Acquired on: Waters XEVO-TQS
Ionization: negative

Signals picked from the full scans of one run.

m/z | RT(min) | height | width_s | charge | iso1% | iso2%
308.879 | 6.02 | 7.8e6 | 16 | - | - | -
308.943 | 6.02 | 7.8e6 | 18 | - | - | -
62.147 | 6.02 | 7.6e6 | 67 | - | - | -
61.571 | 6.02 | 5.9e6 | 67 | - | - | -
137.908 | 6.02 | 3.1e6 | 35 | - | - | -
310.224 | 6.02 | 2.1e6 | 14 | - | - | -
309.199 | 6.05 | 1.2e7 | 12 | - | - | -
309.071 | 6.05 | 9.7e6 | 16 | - | - | -
309.007 | 6.05 | 8.9e6 | 16 | - | - | -
309.263 | 6.05 | 8.7e6 | 14 | - | - | -
61.891 | 6.05 | 8.1e6 | 59 | - | - | -
61.955 | 6.05 | 7.3e6 | 75 | - | - | -
308.687 | 6.05 | 7.0e6 | 16 | - | - | -
308.623 | 6.05 | 6.1e6 | 14 | - | - | -
309.519 | 6.05 | 5.5e6 | 16 | - | - | -
309.584 | 6.05 | 5.1e6 | 14 | - | - | -
137.972 | 6.05 | 3.6e6 | 33 | - | - | -
309.648 | 6.05 | 3.6e6 | 16 | - | - | -
310.032 | 6.05 | 2.8e6 | 12 | - | - | -
834.246 | 6.05 | 1.8e6 | 10 | - | - | -
298.762 | 6.08 | 3.2e7 | 8 | - | - | -
298.826 | 6.08 | 3.2e7 | 8 | - | - | -
299.467 | 6.08 | 2.9e7 | 10 | - | - | -
299.659 | 6.08 | 1.1e7 | 12 | - | - | -
299.787 | 6.08 | 5.1e6 | 10 | - | - | -
213.215 | 6.08 | 4.3e6 | 61 | - | - | -
227.175 | 6.08 | 2.7e6 | 20 | - | - | -
118.824 | 6.08 | 2.1e6 | 10 | - | - | -
310.288 | 6.08 | 2.1e6 | 10 | - | - | -
298.954 | 6.12 | 3.3e7 | 8 | - | - | -
298.890 | 6.12 | 3.0e7 | 8 | - | - | -
299.531 | 6.12 | 1.7e7 | 10 | - | - | -
299.595 | 6.12 | 1.2e7 | 10 | - | - | -
299.979 | 6.12 | 5.6e6 | 10 | - | - | -
300.043 | 6.12 | 4.4e6 | 10 | - | - | -
426.882 | 6.12 | 3.4e6 | 10 | - | - | -
138.100 | 6.12 | 3.0e6 | 47 | - | - | -
225.254 | 6.12 | 2.7e6 | 14 | - | - | -
61.635 | 6.15 | 7.1e6 | 55 | - | - | -
61.507 | 6.15 | 4.7e6 | 31 | - | - | -
62.275 | 6.15 | 3.9e6 | 53 | - | - | -
135.987 | 6.19 | 2.9e7 | 53 | - | - | -
323.222 | 6.19 | 1.1e7 | 18 | - | - | -
323.542 | 6.19 | 9.6e6 | 10 | - | - | -
323.670 | 6.19 | 6.3e6 | 14 | - | - | -
212.959 | 6.19 | 3.1e6 | 65 | - | - | -
803.389 | 6.19 | 2.8e6 | 10 | - | - | -
137.652 | 6.19 | 2.6e6 | 37 | - | - | -
322.902 | 6.22 | 1.5e7 | 18 | - | - | -
322.774 | 6.22 | 1.3e7 | 18 | - | - | -
323.030 | 6.22 | 1.2e7 | 16 | - | - | -
323.286 | 6.22 | 1.2e7 | 16 | - | - | -
323.350 | 6.22 | 1.1e7 | 16 | - | - | -
322.710 | 6.22 | 1.1e7 | 16 | - | - | -
322.646 | 6.22 | 8.0e6 | 22 | - | - | -
61.763 | 6.22 | 6.7e6 | 77 | - | - | -
61.699 | 6.22 | 6.5e6 | 63 | - | - | -
62.211 | 6.22 | 5.6e6 | 80 | - | - | -
324.118 | 6.22 | 5.1e6 | 8 | - | - | -
212.703 | 6.22 | 4.0e6 | 55 | - | - | -
226.342 | 6.22 | 3.5e6 | 14 | - | - | -
180.429 | 6.22 | 3.2e6 | 20 | - | - | -
323.158 | 6.25 | 1.6e7 | 14 | - | - | -
323.094 | 6.25 | 1.4e7 | 14 | - | - | -
323.478 | 6.25 | 8.5e6 | 18 | - | - | -
324.246 | 6.25 | 4.7e6 | 10 | - | - | -
247.793 | 6.25 | 4.6e6 | 27 | - | - | -
212.895 | 6.25 | 4.2e6 | 29 | - | - | -
322.582 | 6.25 | 4.1e6 | 12 | - | - | -
213.151 | 6.25 | 3.6e6 | 37 | - | - | -
322.838 | 6.29 | 1.3e7 | 16 | - | - | -
322.966 | 6.29 | 1.3e7 | 20 | - | - | -
313.745 | 6.29 | 1.3e7 | 10 | - | - | -
323.414 | 6.29 | 1.2e7 | 16 | - | - | -
313.938 | 6.29 | 1.2e7 | 14 | - | - | -
314.322 | 6.29 | 1.1e7 | 12 | - | - | -
247.921 | 6.29 | 4.0e6 | 18 | - | - | -
158.208 | 6.29 | 3.5e6 | 8 | - | - | -
225.189 | 6.29 | 3.0e6 | 55 | - | - | -
440.904 | 6.32 | 3.1e7 | 12 | - | - | -
440.968 | 6.32 | 3.1e7 | 10 | - | - | -
441.352 | 6.32 | 2.8e7 | 14 | - | - | -
313.617 | 6.32 | 2.6e7 | 10 | - | - | -
441.096 | 6.32 | 2.5e7 | 12 | - | - | -
441.288 | 6.32 | 2.3e7 | 12 | - | - | -
313.681 | 6.32 | 2.0e7 | 10 | - | - | -
441.480 | 6.32 | 1.9e7 | 8 | - | - | -
441.416 | 6.32 | 1.8e7 | 10 | - | - | -
440.648 | 6.32 | 1.8e7 | 12 | - | - | -
310.480 | 6.32 | 1.8e7 | 12 | - | - | -
314.130 | 6.32 | 1.2e7 | 10 | - | - | -
314.066 | 6.32 | 1.1e7 | 10 | - | - | -
440.519 | 6.32 | 9.8e6 | 10 | - | - | -
314.258 | 6.32 | 9.6e6 | 12 | - | - | -
314.002 | 6.32 | 9.4e6 | 14 | - | - | -
313.809 | 6.32 | 8.6e6 | 16 | - | - | -
413.181 | 6.32 | 7.1e6 | 8 | - | - | -
442.184 | 6.32 | 7.0e6 | 8 | - | - | -
182.798 | 6.32 | 6.8e6 | 20 | - | - | -
183.054 | 6.32 | 6.2e6 | 22 | - | - | -
181.133 | 6.32 | 4.1e6 | 24 | - | - | -
441.160 | 6.36 | 2.8e7 | 12 | - | - | -
441.032 | 6.36 | 2.8e7 | 14 | - | - | -
441.224 | 6.36 | 2.4e7 | 12 | - | - | -
440.840 | 6.36 | 2.2e7 | 12 | - | - | -
440.776 | 6.36 | 2.1e7 | 12 | - | - | -
440.711 | 6.36 | 1.9e7 | 12 | - | - | -
440.583 | 6.36 | 1.4e7 | 12 | - | - | -
441.544 | 6.36 | 1.4e7 | 10 | - | - | -
146.809 | 6.36 | 1.2e7 | 29 | - | - | -
146.873 | 6.36 | 1.2e7 | 37 | - | - | -
147.065 | 6.36 | 1.2e7 | 31 | - | - | -
146.617 | 6.36 | 1.1e7 | 43 | - | - | -
175.434 | 6.36 | 8.3e6 | 35 | - | - | -
441.800 | 6.36 | 7.5e6 | 8 | - | - | -
442.056 | 6.36 | 7.3e6 | 8 | - | - | -
442.312 | 6.36 | 6.1e6 | 8 | - | - | -
305.294 | 6.36 | 5.3e6 | 12 | - | - | -
276.928 | 6.36 | 4.4e6 | 20 | - | - | -
276.864 | 6.36 | 4.3e6 | 24 | - | - | -
175.306 | 6.39 | 3.0e7 | 37 | - | - | -
174.409 | 6.39 | 2.7e7 | 35 | - | - | -
147.130 | 6.39 | 1.2e7 | 22 | - | - | -
137.075 | 6.39 | 1.2e7 | 104 | - | - | -
147.194 | 6.39 | 1.1e7 | 27 | - | - | -
146.681 | 6.39 | 1.0e7 | 45 | - | - | -
174.345 | 6.39 | 9.2e6 | 31 | - | - | -
147.258 | 6.39 | 8.4e6 | 51 | - | - | -
305.229 | 6.39 | 8.1e6 | 20 | - | - | -
182.990 | 6.39 | 6.0e6 | 20 | - | - | -
146.425 | 6.39 | 5.3e6 | 16 | - | - | -
247.729 | 6.39 | 5.2e6 | 16 | - | - | -
276.736 | 6.39 | 4.6e6 | 35 | - | - | -
276.672 | 6.39 | 4.5e6 | 16 | - | - | -
157.376 | 6.39 | 4.5e6 | 18 | - | - | -
570.935 | 6.39 | 4.4e6 | 10 | - | - | -
159.425 | 6.39 | 4.3e6 | 31 | - | - | -
276.608 | 6.39 | 4.2e6 | 20 | - | - | -
226.918 | 6.39 | 3.9e6 | 45 | - | - | -
304.653 | 6.42 | 1.4e7 | 14 | - | - | -
305.037 | 6.42 | 1.1e7 | 16 | - | - | -
147.001 | 6.42 | 1.0e7 | 43 | - | - | -
305.101 | 6.42 | 1.0e7 | 22 | - | - | -
304.973 | 6.42 | 1.0e7 | 24 | - | - | -
304.781 | 6.42 | 9.9e6 | 18 | - | - | -
336.860 | 6.42 | 7.8e6 | 10 | - | - | -
337.308 | 6.42 | 6.8e6 | 10 | - | - | -
132.273 | 6.42 | 6.2e6 | 71 | - | - | -
178.316 | 6.42 | 6.0e6 | 20 | - | - | -
276.992 | 6.42 | 5.1e6 | 18 | - | - | -
225.125 | 6.42 | 4.4e6 | 27 | - | - | -
179.276 | 6.42 | 3.6e6 | 27 | - | - | -
132.913 | 6.46 | 3.1e7 | 73 | - | - | -
135.090 | 6.46 | 3.1e7 | 18 | - | - | -
134.770 | 6.46 | 3.0e7 | 73 | - | - | -
134.706 | 6.46 | 3.0e7 | 71 | - | - | -
134.578 | 6.46 | 2.9e7 | 71 | - | - | -
134.642 | 6.46 | 2.9e7 | 67 | - | - | -
132.977 | 6.46 | 2.8e7 | 73 | - | - | -
134.834 | 6.46 | 2.8e7 | 82 | - | - | -
135.026 | 6.46 | 2.7e7 | 75 | - | - | -
132.849 | 6.46 | 2.7e7 | 69 | - | - | -
134.514 | 6.46 | 2.5e7 | 67 | - | - | -
132.721 | 6.46 | 2.5e7 | 71 | - | - | -
133.041 | 6.46 | 2.5e7 | 71 | - | - | -
132.529 | 6.46 | 2.4e7 | 73 | - | - | -
132.657 | 6.46 | 2.4e7 | 71 | - | - | -
134.450 | 6.46 | 2.2e7 | 67 | - | - | -
132.593 | 6.46 | 2.2e7 | 73 | - | - | -
175.370 | 6.46 | 2.1e7 | 29 | - | - | -
132.465 | 6.46 | 2.0e7 | 77 | - | - | -
134.386 | 6.46 | 1.8e7 | 69 | - | - | -
132.401 | 6.46 | 1.8e7 | 77 | - | - | -
133.169 | 6.46 | 1.7e7 | 18 | - | - | -
230.568 | 6.46 | 1.4e7 | 55 | - | - | -
135.218 | 6.46 | 1.4e7 | 75 | - | - | -
137.011 | 6.46 | 1.3e7 | 69 | - | - | -
136.883 | 6.46 | 1.3e7 | 69 | - | - | -
304.909 | 6.46 | 1.3e7 | 16 | - | - | -
134.322 | 6.46 | 1.2e7 | 73 | - | - | -
136.819 | 6.46 | 1.2e7 | 73 | - | - | -
133.233 | 6.46 | 1.2e7 | 39 | - | - | -
304.845 | 6.46 | 1.2e7 | 14 | - | - | -
136.627 | 6.46 | 1.1e7 | 96 | - | - | -
136.563 | 6.46 | 1.1e7 | 104 | - | - | -
304.717 | 6.46 | 1.1e7 | 22 | - | - | -
146.937 | 6.46 | 1.1e7 | 35 | - | - | -
136.435 | 6.46 | 1.1e7 | 69 | - | - | -
146.745 | 6.46 | 9.7e6 | 55 | - | - | -
137.139 | 6.46 | 9.7e6 | 61 | - | - | -
136.499 | 6.46 | 9.5e6 | 94 | - | - | -
146.553 | 6.46 | 9.2e6 | 39 | - | - | -
304.461 | 6.46 | 8.2e6 | 20 | - | - | -
304.525 | 6.46 | 8.0e6 | 24 | - | - | -
146.489 | 6.46 | 7.2e6 | 51 | - | - | -
230.248 | 6.46 | 6.8e6 | 18 | - | - | -
137.204 | 6.46 | 6.5e6 | 69 | - | - | -
159.681 | 6.46 | 5.9e6 | 71 | - | - | -
224.357 | 6.46 | 5.6e6 | 31 | - | - | -
175.498 | 6.46 | 5.6e6 | 14 | - | - | -
336.732 | 6.46 | 5.5e6 | 8 | - | - | -
147.322 | 6.46 | 5.5e6 | 27 | - | - | -
226.726 | 6.46 | 5.5e6 | 16 | - | - | -
160.129 | 6.46 | 5.1e6 | 20 | - | - | -
247.537 | 6.46 | 4.7e6 | 31 | - | - | -
226.982 | 6.46 | 4.5e6 | 41 | - | - | -
224.421 | 6.46 | 4.2e6 | 31 | - | - | -
135.154 | 6.49 | 2.6e7 | 69 | - | - | -
133.105 | 6.49 | 2.4e7 | 77 | - | - | -
232.874 | 6.49 | 2.1e7 | 61 | - | - | -
232.361 | 6.49 | 2.0e7 | 53 | - | - | -
234.731 | 6.49 | 1.9e7 | 53 | - | - | -
233.002 | 6.49 | 1.9e7 | 57 | - | - | -
234.987 | 6.49 | 1.7e7 | 55 | - | - | -
233.130 | 6.49 | 1.6e7 | 49 | - | - | -
230.953 | 6.49 | 1.1e7 | 51 | - | - | -
305.165 | 6.49 | 1.1e7 | 20 | - | - | -
304.589 | 6.49 | 1.1e7 | 20 | - | - | -
135.282 | 6.49 | 1.1e7 | 69 | - | - | -
233.194 | 6.49 | 9.7e6 | 69 | - | - | -
236.972 | 6.49 | 9.2e6 | 20 | - | - | -
236.523 | 6.49 | 8.0e6 | 63 | - | - | -
234.218 | 6.49 | 7.9e6 | 65 | - | - | -
159.873 | 6.49 | 6.9e6 | 86 | - | - | -
236.587 | 6.49 | 6.6e6 | 20 | - | - | -
236.908 | 6.49 | 6.6e6 | 59 | - | - | -
336.796 | 6.49 | 5.9e6 | 10 | - | - | -
237.036 | 6.49 | 5.1e6 | 18 | - | - | -
134.258 | 6.49 | 5.0e6 | 45 | - | - | -
160.065 | 6.49 | 4.8e6 | 12 | - | - | -
336.924 | 6.49 | 4.7e6 | 10 | - | - | -
236.331 | 6.49 | 3.9e6 | 22 | - | - | -
455.565 | 6.53 | 2.1e7 | 10 | - | - | -
327.768 | 6.53 | 2.0e7 | 8 | - | - | -
455.629 | 6.53 | 1.7e7 | 10 | - | - | -
327.832 | 6.53 | 1.6e7 | 10 | - | - | -
455.693 | 6.53 | 1.5e7 | 10 | - | - | -
456.077 | 6.53 | 9.3e6 | 10 | - | - | -
324.438 | 6.53 | 8.7e6 | 12 | - | - | -
336.988 | 6.53 | 8.2e6 | 10 | - | - | -
337.116 | 6.53 | 7.6e6 | 10 | - | - | -
337.180 | 6.53 | 7.0e6 | 10 | - | - | -
337.372 | 6.53 | 6.0e6 | 10 | - | - | -
455.053 | 6.56 | 3.3e7 | 12 | - | - | -
454.989 | 6.56 | 3.2e7 | 12 | - | - | -
455.309 | 6.56 | 3.0e7 | 12 | - | - | -
454.797 | 6.56 | 2.8e7 | 10 | - | - | -
454.861 | 6.56 | 2.6e7 | 12 | - | - | -
455.373 | 6.56 | 2.6e7 | 10 | - | - | -
454.733 | 6.56 | 2.5e7 | 12 | - | - | -
455.437 | 6.56 | 2.4e7 | 12 | - | - | -
327.704 | 6.56 | 2.2e7 | 12 | - | - | -
454.669 | 6.56 | 2.1e7 | 10 | - | - | -
455.501 | 6.56 | 2.1e7 | 12 | - | - | -
454.605 | 6.56 | 1.8e7 | 10 | - | - | -
328.216 | 6.56 | 1.6e7 | 8 | - | - | -
423.169 | 6.56 | 1.6e7 | 12 | - | - | -
328.152 | 6.56 | 1.6e7 | 12 | - | - | -
328.280 | 6.56 | 1.5e7 | 8 | - | - | -
328.408 | 6.56 | 1.5e7 | 12 | - | - | -
422.976 | 6.56 | 1.3e7 | 12 | - | - | -
423.361 | 6.56 | 1.3e7 | 12 | - | - | -
328.344 | 6.56 | 1.3e7 | 8 | - | - | -
424.833 | 6.56 | 1.2e7 | 14 | - | - | -
328.536 | 6.56 | 1.1e7 | 12 | - | - | -
455.757 | 6.56 | 1.1e7 | 8 | - | - | -
422.848 | 6.59 | 1.4e7 | 12 | - | - | -
227.175 | 6.59 | 3.4e6 | 16 | - | - | -
255.669 | 6.63 | 8.8e6 | 82 | - | - | -
255.413 | 6.63 | 8.4e6 | 77 | - | - | -
136.947 | 6.70 | 1.1e7 | 71 | - | - | -
159.617 | 6.70 | 6.3e6 | 67 | - | - | -
233.258 | 6.70 | 6.1e6 | 61 | - | - | -
612.484 | 6.73 | 3.2e7 | 8 | - | - | -
160.129 | 6.73 | 5.7e6 | 20 | - | - | -
564.660 | 6.76 | 3.1e7 | 8 | - | - | -
338.525 | 6.76 | 2.9e7 | 12 | - | - | -
564.789 | 6.76 | 2.7e7 | 10 | - | - | -
469.266 | 6.76 | 1.7e7 | 10 | - | - | -
469.074 | 6.76 | 1.5e7 | 12 | - | - | -
468.946 | 6.76 | 1.4e7 | 10 | - | - | -
468.690 | 6.76 | 1.3e7 | 8 | - | - | -
230.632 | 6.76 | 1.3e7 | 37 | - | - | -
231.081 | 6.76 | 8.0e6 | 67 | - | - | -
159.809 | 6.76 | 7.3e6 | 94 | - | - | -
160.001 | 6.76 | 6.3e6 | 69 | - | - | -
236.459 | 6.76 | 5.9e6 | 59 | - | - | -
237.100 | 6.76 | 5.1e6 | 27 | - | - | -
236.267 | 6.76 | 4.7e6 | 14 | - | - | -
232.681 | 6.80 | 2.5e7 | 49 | - | - | -
232.489 | 6.80 | 2.4e7 | 35 | - | - | -
232.745 | 6.80 | 2.3e7 | 57 | - | - | -
232.809 | 6.80 | 2.1e7 | 57 | - | - | -
232.553 | 6.80 | 2.1e7 | 61 | - | - | -
234.602 | 6.80 | 1.7e7 | 57 | - | - | -
234.538 | 6.80 | 1.6e7 | 63 | - | - | -
234.474 | 6.80 | 1.6e7 | 55 | - | - | -
234.410 | 6.80 | 1.4e7 | 57 | - | - | -
234.282 | 6.80 | 1.3e7 | 55 | - | - | -
235.115 | 6.80 | 1.2e7 | 57 | - | - | -
159.937 | 6.80 | 6.1e6 | 84 | - | - | -
232.617 | 6.83 | 2.3e7 | 35 | - | - | -
232.938 | 6.83 | 2.1e7 | 63 | - | - | -
234.795 | 6.83 | 1.9e7 | 57 | - | - | -
233.066 | 6.83 | 1.8e7 | 55 | - | - | -
234.666 | 6.83 | 1.7e7 | 61 | - | - | -
234.859 | 6.83 | 1.6e7 | 59 | - | - | -
234.923 | 6.83 | 1.5e7 | 67 | - | - | -
234.346 | 6.83 | 1.4e7 | 51 | - | - | -
230.760 | 6.83 | 1.4e7 | 37 | - | - | -
230.376 | 6.83 | 1.2e7 | 27 | - | - | -
230.312 | 6.83 | 1.1e7 | 51 | - | - | -
231.017 | 6.83 | 1.0e7 | 59 | - | - | -
230.248 | 6.83 | 7.4e6 | 31 | - | - | -
159.553 | 6.83 | 6.5e6 | 65 | - | - | -
156.287 | 6.83 | 4.3e6 | 12 | - | - | -
132.785 | 6.87 | 2.6e7 | 71 | - | - | -
232.425 | 6.87 | 1.8e7 | 65 | - | - | -
235.051 | 6.87 | 1.6e7 | 59 | - | - | -
230.696 | 6.87 | 1.5e7 | 35 | - | - | -
232.297 | 6.87 | 1.5e7 | 35 | - | - | -
230.824 | 6.87 | 1.5e7 | 37 | - | - | -
136.755 | 6.87 | 1.3e7 | 59 | - | - | -
232.233 | 6.87 | 1.2e7 | 35 | - | - | -
136.691 | 6.87 | 1.2e7 | 88 | - | - | -
230.440 | 6.87 | 1.2e7 | 57 | - | - | -
230.888 | 6.87 | 1.1e7 | 67 | - | - | -
236.780 | 6.87 | 1.0e7 | 51 | - | - | -
236.651 | 6.87 | 9.4e6 | 51 | - | - | -
236.844 | 6.87 | 7.0e6 | 65 | - | - | -
231.145 | 6.87 | 6.5e6 | 47 | - | - | -
312.721 | 6.87 | 5.8e6 | 14 | - | - | -
159.489 | 6.87 | 5.6e6 | 63 | - | - | -
132.337 | 6.90 | 1.5e7 | 69 | - | - | -
230.504 | 6.90 | 1.1e7 | 65 | - | - | -
236.716 | 6.90 | 7.6e6 | 45 | - | - | -
133.297 | 6.90 | 5.4e6 | 18 | - | - | -
227.110 | 6.90 | 4.6e6 | 12 | - | - | -
249.906 | 6.97 | 2.0e7 | 10 | - | - | -
250.034 | 7.00 | 1.6e7 | 10 | - | - | -
249.970 | 7.00 | 1.5e7 | 10 | - | - | -
249.778 | 7.00 | 1.3e7 | 14 | - | - | -
249.714 | 7.00 | 9.0e6 | 10 | - | - | -
249.650 | 7.00 | 8.3e6 | 14 | - | - | -
255.925 | 7.00 | 6.8e6 | 49 | - | - | -
236.331 | 7.00 | 5.7e6 | 27 | - | - | -
255.541 | 7.04 | 8.1e6 | 49 | - | - | -
257.718 | 7.04 | 4.4e6 | 14 | - | - | -
235.179 | 7.07 | 7.7e6 | 59 | - | - | -
297.546 | 7.07 | 5.3e6 | 24 | - | - | -
235.243 | 7.07 | 4.2e6 | 12 | - | - | -
566.261 | 7.10 | 2.3e7 | 8 | - | - | -
566.517 | 7.10 | 1.9e7 | 10 | - | - | -
313.041 | 7.10 | 5.1e6 | 35 | - | - | -
312.529 | 7.10 | 5.1e6 | 16 | - | - | -
326.743 | 7.10 | 4.5e6 | 20 | - | - | -
159.745 | 7.14 | 7.5e6 | 84 | - | - | -
160.065 | 7.14 | 6.1e6 | 43 | - | - | -
311.953 | 7.14 | 6.0e6 | 31 | - | - | -
257.782 | 7.14 | 5.0e6 | 14 | - | - | -
224.293 | 7.14 | 4.4e6 | 73 | - | - | -
236.716 | 7.17 | 5.1e6 | 16 | - | - | -
310.480 | 7.17 | 5.1e6 | 29 | - | - | -
159.425 | 7.17 | 4.5e6 | 16 | - | - | -
134.258 | 7.17 | 4.5e6 | 24 | - | - | -
297.610 | 7.21 | 4.5e6 | 18 | - | - | -
313.233 | 7.24 | 5.7e6 | 8 | - | - | -
312.849 | 7.27 | 6.1e6 | 31 | - | - | -
213.279 | 7.27 | 5.6e6 | 12 | - | - | -
313.105 | 7.27 | 5.6e6 | 16 | - | - | -
160.129 | 7.31 | 6.2e6 | 18 | - | - | -
313.297 | 7.31 | 4.9e6 | 16 | - | - | -
179.340 | 7.31 | 4.8e6 | 16 | - | - | -
158.272 | 7.31 | 4.7e6 | 12 | - | - | -
146.553 | 7.31 | 3.9e6 | 10 | - | - | -
312.913 | 7.34 | 6.4e6 | 18 | - | - | -
224.421 | 7.41 | 8.7e6 | 86 | - | - | -
255.861 | 7.41 | 8.5e6 | 75 | - | - | -
255.797 | 7.41 | 7.1e6 | 55 | - | - | -
255.989 | 7.41 | 6.7e6 | 45 | - | - | -
257.526 | 7.41 | 6.0e6 | 29 | - | - | -
256.053 | 7.41 | 5.9e6 | 37 | - | - | -
255.349 | 7.41 | 5.8e6 | 45 | - | - | -
257.462 | 7.41 | 5.5e6 | 24 | - | - | -
253.748 | 7.41 | 4.9e6 | 12 | - | - | -
257.718 | 7.41 | 4.6e6 | 12 | - | - | -
255.733 | 7.44 | 7.1e6 | 75 | - | - | -
480.343 | 7.48 | 2.6e7 | 10 | - | - | -
765.427 | 7.48 | 6.3e6 | 43 | - | - | -
804.990 | 7.48 | 5.6e6 | 22 | - | - | -
763.890 | 7.48 | 4.6e6 | 29 | - | - | -
569.206 | 7.51 | 3.1e7 | 12 | - | - | -
569.398 | 7.51 | 3.1e7 | 12 | - | - | -
569.142 | 7.51 | 2.9e7 | 12 | - | - | -
567.733 | 7.51 | 2.6e7 | 12 | - | - | -
227.110 | 7.51 | 1.5e7 | 12 | - | - | -
226.918 | 7.51 | 1.5e7 | 14 | - | - | -
226.854 | 7.51 | 1.4e7 | 35 | - | - | -
227.046 | 7.51 | 1.4e7 | 8 | - | - | -
226.790 | 7.51 | 1.3e7 | 51 | - | - | -
